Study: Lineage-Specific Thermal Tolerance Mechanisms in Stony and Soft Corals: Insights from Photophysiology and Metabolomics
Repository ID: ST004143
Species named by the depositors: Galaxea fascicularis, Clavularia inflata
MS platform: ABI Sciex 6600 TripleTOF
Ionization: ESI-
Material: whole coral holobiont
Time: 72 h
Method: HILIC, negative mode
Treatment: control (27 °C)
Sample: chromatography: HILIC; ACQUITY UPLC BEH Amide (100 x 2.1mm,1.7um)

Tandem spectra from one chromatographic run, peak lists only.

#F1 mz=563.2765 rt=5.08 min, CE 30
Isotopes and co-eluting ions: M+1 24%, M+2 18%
126.0241 208
248.9734 117
471.9355 161
563.2805 999

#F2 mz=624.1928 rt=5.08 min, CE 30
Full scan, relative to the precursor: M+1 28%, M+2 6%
120.0148 40
128.0352 122
171.0739 137
231.0460 35
249.0532 999
408.1063 34
495.1576 63
553.2042 40
597.3229 55
624.1910 170

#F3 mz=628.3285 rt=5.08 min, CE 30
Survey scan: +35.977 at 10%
628.2944 264
628.3363 999

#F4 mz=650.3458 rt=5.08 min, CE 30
612.3640 999
612.4060 160
614.3635 300
614.3865 200
650.3517 82

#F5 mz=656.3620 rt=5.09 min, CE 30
59.0125 207
612.2987 999
656.3544 517

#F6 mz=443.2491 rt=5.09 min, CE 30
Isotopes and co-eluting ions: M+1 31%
241.1140 518
381.2417 651
399.1966 999

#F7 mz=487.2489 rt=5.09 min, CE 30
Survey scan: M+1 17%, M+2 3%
457.2312 258
457.2435 387
457.2622 194
460.2558 194
469.2295 588
487.2527 999

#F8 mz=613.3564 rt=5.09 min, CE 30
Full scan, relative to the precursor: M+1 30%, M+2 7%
314.1791 7
428.2571 33
467.2489 7
611.4074 6
613.3558 999

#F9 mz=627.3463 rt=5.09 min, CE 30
251.0482 999

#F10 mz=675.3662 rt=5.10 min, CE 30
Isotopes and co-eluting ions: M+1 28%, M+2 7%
61.9882 506
612.3708 999
675.3679 349

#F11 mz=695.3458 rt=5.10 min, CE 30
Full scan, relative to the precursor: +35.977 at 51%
630.9455 433
635.3062 261
635.3328 999
635.3560 956

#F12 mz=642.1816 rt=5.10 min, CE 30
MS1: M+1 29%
533.9515 8
598.3696 6
598.3961 66
615.2894 16
624.3449 16
640.1523 17
642.1793 999

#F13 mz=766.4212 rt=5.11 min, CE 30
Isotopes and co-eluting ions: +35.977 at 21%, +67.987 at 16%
739.4238 31
766.4141 999

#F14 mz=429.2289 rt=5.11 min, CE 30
61.9886 999
264.9247 56
281.1091 65
300.1878 32
394.1995 79

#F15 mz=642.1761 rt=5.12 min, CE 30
265.1532 7
598.3002 5
598.3935 61
615.3330 16
624.3405 11
642.1838 999

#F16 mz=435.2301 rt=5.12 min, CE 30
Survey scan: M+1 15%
207.1223 999

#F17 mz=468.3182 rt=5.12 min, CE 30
61.9889 651
225.1631 198
242.1476 479
331.1624 120
405.1842 177
441.2388 92
468.3163 999

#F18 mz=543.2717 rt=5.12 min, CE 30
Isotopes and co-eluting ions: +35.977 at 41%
74.0221 154
341.2044 110
438.1902 250
480.2574 131
499.2484 999
499.3300 666
508.2198 134

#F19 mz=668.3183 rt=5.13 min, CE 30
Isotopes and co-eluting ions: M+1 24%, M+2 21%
141.0141 28
668.3190 999

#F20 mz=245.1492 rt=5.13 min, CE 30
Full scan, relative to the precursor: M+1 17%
116.9495 999

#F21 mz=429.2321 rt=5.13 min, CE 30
61.9884 999
211.0302 63
281.1120 219
323.1542 274

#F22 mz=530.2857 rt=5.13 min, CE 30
235.0546 999

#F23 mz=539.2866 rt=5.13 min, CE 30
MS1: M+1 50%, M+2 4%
512.2798 999

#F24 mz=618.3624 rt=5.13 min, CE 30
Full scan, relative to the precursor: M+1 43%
59.0114 253
591.3096 999

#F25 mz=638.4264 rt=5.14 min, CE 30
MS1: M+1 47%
638.4175 999

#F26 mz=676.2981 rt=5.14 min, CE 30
61.9894 93
551.2891 185
613.3557 244
632.2416 99
676.2953 999

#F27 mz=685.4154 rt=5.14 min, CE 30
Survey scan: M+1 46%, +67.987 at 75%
655.4029 999

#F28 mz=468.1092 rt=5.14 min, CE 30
61.9896 999
145.0992 68
242.1516 539
386.0091 83

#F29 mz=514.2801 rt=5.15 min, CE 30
61.9904 434
514.2860 999

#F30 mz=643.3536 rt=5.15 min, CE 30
599.3060 999

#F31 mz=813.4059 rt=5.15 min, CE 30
769.3915 112
783.3821 13
813.4100 999

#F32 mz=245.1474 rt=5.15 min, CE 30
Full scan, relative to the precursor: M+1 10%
156.9497 999

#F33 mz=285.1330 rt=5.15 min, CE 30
100.9324 999

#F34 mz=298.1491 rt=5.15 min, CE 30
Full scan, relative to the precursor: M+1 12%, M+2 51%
130.0878 476
143.0829 999

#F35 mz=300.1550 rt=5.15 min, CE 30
61.9894 175
94.0272 324
223.1107 999

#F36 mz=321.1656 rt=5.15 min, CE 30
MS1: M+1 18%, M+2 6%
60.9869 285
60.9928 999
74.0236 524
126.0920 821
139.0620 431
156.0671 457
229.1171 922

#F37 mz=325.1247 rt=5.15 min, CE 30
61.9910 431
83.0500 999
280.9322 459

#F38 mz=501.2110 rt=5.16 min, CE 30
148.0415 170
193.0529 77
295.1327 48
296.1328 288
457.2445 358
467.1686 241
483.2527 307
484.1740 184
501.2139 999

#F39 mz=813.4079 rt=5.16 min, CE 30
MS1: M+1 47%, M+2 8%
725.3559 26
769.3885 79
813.4114 999

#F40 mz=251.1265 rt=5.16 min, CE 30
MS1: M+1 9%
61.9899 999

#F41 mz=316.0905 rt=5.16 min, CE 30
61.9885 999
148.0460 34

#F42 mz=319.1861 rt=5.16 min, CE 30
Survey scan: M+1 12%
59.0141 736
74.0244 291
157.1326 353
183.1166 915
201.1289 999

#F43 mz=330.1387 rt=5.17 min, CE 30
41.0150 164
59.0125 392
83.0302 233
131.0802 585
131.0876 877
170.0925 999
170.1025 333
214.0900 374

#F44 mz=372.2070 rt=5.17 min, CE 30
128.0368 283
130.0833 999
140.0708 197
197.1307 117
223.1002 125
223.1143 374

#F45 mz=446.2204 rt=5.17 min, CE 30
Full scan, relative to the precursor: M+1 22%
144.0784 224
372.1826 270
402.2085 468
416.2226 999
446.2197 197

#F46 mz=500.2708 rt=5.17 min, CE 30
186.1319 138
197.1287 35
295.1285 999
456.2908 54
482.2554 472
482.2671 111
500.2758 283

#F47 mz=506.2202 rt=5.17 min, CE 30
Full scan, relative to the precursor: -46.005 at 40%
462.2046 999

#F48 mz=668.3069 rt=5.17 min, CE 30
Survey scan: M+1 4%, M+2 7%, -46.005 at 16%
668.2942 526
668.3245 999
668.3531 53

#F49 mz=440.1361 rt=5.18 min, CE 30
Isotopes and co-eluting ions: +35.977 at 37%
265.1409 999
380.1223 399

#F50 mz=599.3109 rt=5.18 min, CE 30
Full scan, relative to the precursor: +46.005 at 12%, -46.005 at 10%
254.1620 43
298.1806 70
511.2514 276
528.2958 62
555.2872 574
555.3074 64
572.2797 130
572.3049 32
581.3232 343
599.3110 999

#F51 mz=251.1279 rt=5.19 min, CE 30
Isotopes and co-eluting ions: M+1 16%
61.9866 999

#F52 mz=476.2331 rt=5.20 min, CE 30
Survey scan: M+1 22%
144.0761 316
174.0860 179
283.1367 107
372.1872 707
384.1806 875
402.1940 999
414.1949 162
432.2033 166
446.2304 236
476.2292 660

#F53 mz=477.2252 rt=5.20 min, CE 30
260.1426 848
265.1404 447
372.1830 353
373.1880 353
385.1934 449
403.1960 964
413.2244 465
415.1936 373
433.2109 999
447.2367 193

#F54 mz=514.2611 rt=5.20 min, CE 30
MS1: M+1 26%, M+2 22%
272.1115 50
272.1382 34
479.2212 22
514.2598 999

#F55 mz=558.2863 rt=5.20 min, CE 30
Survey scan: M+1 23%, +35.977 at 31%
356.2227 236
514.2703 355
558.2838 999

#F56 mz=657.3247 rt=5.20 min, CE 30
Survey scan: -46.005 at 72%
630.3235 999

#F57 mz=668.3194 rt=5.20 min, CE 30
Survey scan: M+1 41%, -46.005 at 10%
668.3192 999
668.3549 434
668.4241 120

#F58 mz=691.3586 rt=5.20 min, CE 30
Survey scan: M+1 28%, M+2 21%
61.9877 112
628.3668 999
668.3345 147

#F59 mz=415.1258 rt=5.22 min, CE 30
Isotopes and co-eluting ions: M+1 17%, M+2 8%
113.0181 161
139.0355 117
197.0860 999
222.0641 103
223.0610 214
237.0858 233
241.0796 182
296.9581 75
314.9582 77
378.8634 84

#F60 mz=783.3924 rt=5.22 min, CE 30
141.0183 88
695.3508 785
721.3611 999
753.3700 408
753.3892 306
765.3604 823
